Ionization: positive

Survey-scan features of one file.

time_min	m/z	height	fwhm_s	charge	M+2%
17.69	1110.693	7.2e1	7	1	-
17.69	605.863	6.4e1	8	-	-
17.69	809.794	6.1e1	11	-	-
17.69	1178.668	5.9e1	8	-	-
17.69	642.522	4.8e1	5	-	-
17.69	1006.660	4.7e1	6	-	-
17.69	1081.701	4.2e1	8	-	-
17.69	613.503	3.7e1	3	-	-
17.69	677.624	3.6e1	5	-	-
17.69	841.731	2.6e1	8	-	-
17.70	870.690	6.0e1	5	-	-
17.70	714.618	3.7e1	4	-	-
17.70	748.636	3.7e1	6	-	-
17.70	907.733	2.6e1	3	-	-
17.70	584.559	2.5e1	3	-	-
17.70	766.656	2.3e1	5	-	-
17.70	1482.525	1.7e1	5	-	-
17.71	621.395	7.3e1	3	-	-
17.71	656.553	4.4e1	3	-	-
17.71	612.505	4.4e1	6	-	-
17.71	670.555	4.3e1	5	-	-
17.71	508.444	3.6e1	22	-	-
17.71	573.472	3.2e1	4	-	-
17.71	1113.671	3.0e1	4	-	-
17.71	1222.638	2.9e1	5	-	-
17.71	719.630	2.7e1	8	-	-
17.71	1217.679	2.5e1	3	-	-
17.71	1285.653	2.3e1	4	-	-
17.71	431.904	2.1e1	4	-	-
17.71	818.713	2.0e1	4	-	-
17.71	227.952	1.7e1	4	-	-
17.72	676.608	7.3e1	7	-	-
17.72	649.576	7.1e1	6	-	-
17.72	562.481	6.9e1	7	-	-
17.72	658.567	6.6e1	3	-	-
17.72	536.482	4.8e1	7	-	-
17.72	693.619	3.9e1	6	-	-
17.72	669.534	3.8e1	4	-	-
17.72	547.449	3.0e1	3	-	-
17.72	506.437	2.6e1	7	-	-
17.72	774.673	2.5e1	4	-	-
17.72	1518.564	2.4e1	4	-	-
17.72	496.436	2.2e1	5	-	-
17.72	1194.665	1.7e1	5	-	-
17.72	618.542	7.4e1	5	-	-
17.72	610.573	7.4e1	5	-	-
17.72	674.601	6.4e1	4	-	-
17.72	595.535	5.9e1	4	-	-
17.72	877.765	5.3e1	7	-	-
17.72	696.604	5.0e1	9	-	-
17.72	631.544	5.0e1	4	-	-
17.72	627.506	4.5e1	11	-	-
17.72	1013.723	4.5e1	6	-	-
17.72	587.479	3.9e1	8	-	-
17.72	666.769	3.6e1	4	-	-
17.72	521.440	2.1e1	5	-	-
17.73	578.515	7.9e1	13	-	-
17.73	692.628	7.4e1	3	-	-
17.73	593.522	5.4e1	4	-	-
17.73	591.511	5.3e1	8	-	-
17.73	581.529	5.1e1	9	-	-
17.73	548.479	5.0e1	5	-	-
17.73	659.571	4.7e1	5	-	-
17.73	338.327	2.5e1	5	-	-
17.73	725.609	2.4e1	6	-	-
17.74	582.543	7.2e1	11	-	-
17.74	554.515	5.8e1	5	1	-
17.74	401.916	4.7e1	4	-	-
17.74	559.442	3.8e1	7	-	-
17.74	717.649	2.7e1	4	-	-
17.74	541.505	2.6e1	3	-	-
17.74	520.440	2.4e1	7	-	-
17.74	557.435	2.2e1	4	-	-
17.75	630.545	8.1e1	4	-	-
17.75	596.562	8.0e1	6	-	-
17.75	469.891	7.1e1	4	-	-
17.75	551.483	5.1e1	7	-	-
17.75	661.586	4.8e1	5	-	-
17.75	563.491	4.8e1	8	-	-
17.75	811.612	2.1e1	3	-	-
17.75	197.973	1.9e1	4	-	-
17.76	694.617	7.8e1	7	-	-
17.76	564.502	6.8e1	7	-	-
17.76	718.651	5.4e1	4	-	-
17.76	615.501	4.9e1	5	-	-
17.76	586.484	4.3e1	5	-	-
17.76	600.501	4.0e1	8	-	-
17.76	641.514	3.9e1	6	-	-
17.76	539.495	3.2e1	2	-	-
17.76	558.455	3.0e1	7	-	-
17.76	510.461	2.9e1	4	-	-
17.76	326.869	2.2e1	4	-	-
17.76	482.432	2.1e1	4	-	-
17.76	484.451	2.0e1	6	-	-
17.77	633.545	6.7e1	6	-	-
17.77	579.510	6.4e1	6	-	-
17.77	631.534	6.2e1	3	-	-
17.77	537.869	5.8e1	11	-	-
17.77	538.487	5.4e1	6	-	-
17.77	603.507	5.3e1	7	-	-
